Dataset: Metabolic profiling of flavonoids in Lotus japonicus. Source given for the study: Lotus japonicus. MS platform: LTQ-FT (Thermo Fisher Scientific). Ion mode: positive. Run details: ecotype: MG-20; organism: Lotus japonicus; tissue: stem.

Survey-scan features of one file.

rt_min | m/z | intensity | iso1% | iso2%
26.38 | 1119.683 | 9.6e3 | - | -
26.38 | 559.870 | 5.9e3 | - | -
26.44 | 294.264 | 2.5e4 | - | -
26.44 | 224.186 | 8.8e3 | - | -
26.44 | 207.159 | 8.2e3 | - | -
26.44 | 305.143 | 6.1e3 | - | -
26.51 | 378.031 | 1.8e4 | - | -
26.51 | 272.191 | 7.7e3 | - | -
26.51 | 1123.548 | 3.1e3 | - | -
26.57 | 377.042 | 1.8e4 | - | -
26.57 | 551.855 | 1.4e4 | - | -
26.64 | 1146.711 | 4.7e3 | - | -
26.70 | 374.900 | 1.2e4 | 46 | -
26.70 | 405.459 | 1.1e4 | - | -
26.70 | 569.819 | 5.1e3 | - | -
26.76 | 818.915 | 1.0e4 | - | -
26.76 | 821.908 | 1.0e4 | - | -
26.76 | 250.210 | 8.3e3 | - | -
26.76 | 1101.627 | 5.9e3 | - | -
26.76 | 1125.611 | 5.6e3 | - | -
26.83 | 436.149 | 2.4e4 | - | -
26.83 | 217.101 | 2.2e4 | - | -
26.83 | 219.578 | 1.7e4 | - | -
26.83 | 219.579 | 1.6e4 | - | -
26.83 | 367.235 | 5.2e3 | - | -
26.83 | 367.235 | 4.5e3 | - | -
26.87 | 280.919 | 8.6e3 | - | -
26.87 | 1123.527 | 5.7e3 | - | -
26.87 | 270.140 | 4.8e3 | - | -
26.91 | 552.355 | 6.4e3 | - | -
26.91 | 280.917 | 4.7e3 | - | -
26.96 | 399.159 | 9.0e3 | - | -
26.96 | 295.267 | 6.6e3 | - | -
27.01 | 250.209 | 9.1e3 | - | -
27.01 | 551.846 | 5.6e3 | - | -
27.01 | 1087.683 | 4.0e3 | - | -
27.01 | 270.137 | 3.6e3 | - | -
27.07 | 559.864 | 7.6e3 | - | -
27.07 | 541.282 | 6.2e3 | - | -
27.07 | 382.030 | 5.4e3 | - | -
27.14 | 235.181 | 2.8e4 | - | -
27.14 | 540.613 | 1.4e4 | - | -
27.14 | 1148.763 | 9.8e3 | - | -
27.14 | 252.217 | 6.4e3 | - | -
27.20 | 559.856 | 4.5e3 | - | -
27.26 | 344.132 | 2.4e4 | - | -
27.26 | 1123.605 | 2.0e4 | 64 | -
27.26 | 281.170 | 6.8e3 | - | -
27.33 | 375.234 | 5.9e3 | - | -
27.39 | 381.036 | 8.4e3 | - | -
27.39 | 308.001 | 8.2e3 | - | -
27.39 | 207.159 | 7.5e3 | - | -
27.39 | 203.094 | 6.9e3 | - | -
27.39 | 405.710 | 5.7e3 | - | -
27.39 | 367.564 | 4.8e3 | - | -
27.39 | 280.924 | 4.2e3 | - | -
27.44 | 1120.730 | 2.7e4 | - | -
27.44 | 818.915 | 1.1e4 | - | -
27.44 | 260.113 | 1.1e4 | - | -
27.44 | 482.086 | 8.6e3 | - | -
27.44 | 367.570 | 6.9e3 | - | -
27.44 | 1124.744 | 6.5e3 | - | -
27.44 | 1124.784 | 5.2e3 | - | -
27.44 | 1123.550 | 4.2e3 | - | -
27.50 | 378.030 | 1.8e4 | - | -
27.50 | 1103.662 | 1.0e4 | - | -
27.50 | 249.202 | 3.5e3 | - | -
27.69 | 795.196 | 2.7e4 | - | -
27.69 | 280.920 | 8.6e3 | - | -
27.69 | 642.208 | 4.2e3 | - | -
27.76 | 497.106 | 2.4e4 | - | -
27.76 | 1067.423 | 2.3e4 | 50 | -
27.76 | 238.087 | 1.6e4 | - | -
27.76 | 370.171 | 1.3e4 | - | -
27.76 | 375.126 | 1.1e4 | - | -
27.76 | 305.142 | 9.3e3 | - | -
27.76 | 367.150 | 8.4e3 | - | -
27.76 | 224.186 | 8.0e3 | - | -
27.76 | 229.141 | 5.8e3 | - | -
27.76 | 367.235 | 4.9e3 | - | -
27.76 | 1146.709 | 4.9e3 | - | -
27.80 | 1039.486 | 1.7e4 | 80 | -
27.80 | 543.102 | 1.6e4 | - | -
27.80 | 811.894 | 4.7e3 | - | -
27.84 | 1123.783 | 5.3e3 | - | -
27.88 | 900.234 | 2.3e4 | - | -
27.88 | 403.158 | 2.0e4 | - | -
27.88 | 562.360 | 4.5e3 | - | -
27.88 | 563.353 | 4.3e3 | - | -
27.94 | 250.209 | 8.3e3 | - | -
27.94 | 207.159 | 7.6e3 | - | -
27.94 | 252.217 | 6.1e3 | - | -
27.94 | 559.369 | 5.6e3 | - | -
27.94 | 1120.688 | 4.3e3 | - | -
27.98 | 613.321 | 1.3e4 | - | -
27.98 | 569.827 | 6.1e3 | - | -
28.04 | 411.199 | 2.0e4 | - | -
28.04 | 570.828 | 1.1e4 | - | -
28.04 | 1148.762 | 8.4e3 | - | -
28.11 | 224.185 | 7.3e3 | - | -
28.11 | 563.345 | 6.8e3 | - | -
28.11 | 1102.630 | 3.9e3 | - | -
28.17 | 235.180 | 2.7e4 | - | -
28.17 | 821.407 | 1.4e4 | - | -
28.17 | 375.235 | 5.2e3 | - | -
28.17 | 561.866 | 4.7e3 | - | -
28.23 | 378.030 | 2.0e4 | - | -
28.23 | 207.159 | 7.9e3 | - | -
28.23 | 1139.610 | 5.9e3 | - | -
28.23 | 294.261 | 5.7e3 | - | -
28.23 | 295.267 | 5.0e3 | - | -
28.36 | 1119.684 | 1.1e4 | - | -
28.36 | 559.871 | 4.1e3 | - | -
28.42 | 294.264 | 2.7e4 | - | -
28.42 | 229.141 | 4.9e3 | - | -
28.42 | 569.829 | 4.6e3 | - | -
28.49 | 405.460 | 1.2e4 | - | -
28.49 | 1125.611 | 7.0e3 | - | -
28.55 | 241.070 | 1.8e4 | - | -
28.61 | 534.046 | 2.1e4 | - | -
28.61 | 304.638 | 1.7e4 | - | -
28.61 | 203.095 | 6.8e3 | - | -
28.61 | 1087.684 | 6.8e3 | - | -
28.61 | 551.846 | 6.5e3 | - | -
28.61 | 367.565 | 3.8e3 | - | -
28.67 | 775.117 | 2.4e4 | - | -
28.67 | 380.071 | 2.1e4 | - | -
28.67 | 258.097 | 2.1e4 | - | -
28.67 | 628.199 | 2.1e4 | - | -
28.67 | 420.180 | 2.0e4 | - | -
28.67 | 759.125 | 1.7e4 | - | -
28.67 | 743.168 | 1.6e4 | - | -
28.67 | 1008.497 | 1.4e4 | - | -
28.67 | 379.573 | 1.3e4 | - | -
28.67 | 552.355 | 6.4e3 | - | -
28.67 | 304.647 | 4.9e3 | - | -
28.74 | 540.613 | 2.2e4 | 58 | -
28.74 | 765.163 | 2.0e4 | - | -
28.74 | 612.820 | 1.7e4 | - | -
28.74 | 391.284 | 1.1e4 | - | -
28.74 | 1101.625 | 5.9e3 | - | -
28.74 | 270.138 | 5.6e3 | - | -
28.80 | 1134.433 | 2.3e4 | 123 | -
28.80 | 1135.060 | 2.1e4 | - | -
28.80 | 1296.925 | 1.9e4 | - | -
28.80 | 1008.386 | 9.4e3 | 177 | -
28.87 | 1008.831 | 1.8e4 | - | -
28.87 | 930.813 | 1.4e4 | - | -
28.94 | 409.178 | 1.7e4 | - | -
28.94 | 1110.666 | 1.2e4 | - | -
28.94 | 250.209 | 9.1e3 | - | -
28.98 | 379.100 | 2.1e4 | - | -
28.98 | 405.208 | 1.7e4 | 36 | -
28.98 | 1296.352 | 1.6e4 | - | -
28.98 | 1124.612 | 1.4e4 | - | -
28.98 | 281.171 | 6.7e3 | - | -
28.98 | 259.732 | 6.3e3 | - | -
28.98 | 324.207 | 6.2e3 | - | -
28.98 | 390.097 | 5.6e3 | - | -
29.02 | 573.208 | 2.5e4 | - | -
29.02 | 1188.521 | 2.4e4 | 79 | -
29.02 | 217.097 | 2.0e4 | - | -
29.02 | 389.597 | 1.9e4 | 75 | -
29.02 | 378.030 | 1.7e4 | - | -
29.02 | 969.792 | 1.7e4 | - | -
29.02 | 405.459 | 1.5e4 | - | -
29.02 | 252.740 | 1.0e4 | - | -
29.02 | 562.360 | 6.0e3 | - | -
29.02 | 1124.789 | 5.4e3 | - | -
29.02 | 760.206 | 5.0e3 | - | -
29.06 | 486.656 | 1.5e4 | - | -
29.06 | 1291.624 | 1.4e4 | - | -
29.06 | 841.171 | 1.4e4 | - | -
29.06 | 784.179 | 9.5e3 | - | -
29.06 | 1008.274 | 8.1e3 | 170 | -
29.10 | 1134.307 | 2.1e4 | - | -
29.10 | 1296.209 | 1.7e4 | 49 | -
29.10 | 810.131 | 7.1e3 | - | -
29.10 | 810.879 | 5.6e3 | - | -
29.14 | 1296.780 | 2.7e4 | - | -
29.14 | 469.168 | 2.3e4 | - | -
29.14 | 818.413 | 1.2e4 | - | -
29.14 | 224.186 | 7.9e3 | - | -
29.14 | 563.350 | 5.9e3 | - | -
29.19 | 1296.639 | 2.2e4 | - | -
29.19 | 260.113 | 7.5e3 | - | -
29.19 | 381.036 | 6.8e3 | - | -
29.19 | 573.230 | 6.5e3 | - | -
29.19 | 207.159 | 5.8e3 | - | -
29.19 | 1140.611 | 4.1e3 | - | -
29.25 | 1296.495 | 2.6e4 | - | -
29.29 | 1123.779 | 6.3e3 | - | -
29.36 | 308.001 | 5.8e3 | - | -
29.36 | 569.828 | 5.4e3 | - | -
29.36 | 375.225 | 5.1e3 | - | -
29.42 | 304.641 | 2.0e4 | - | -
29.42 | 570.325 | 1.8e4 | - | -
29.42 | 224.186 | 8.6e3 | - | -
29.49 | 811.397 | 1.1e4 | - | -
29.49 | 1124.743 | 7.9e3 | - | -
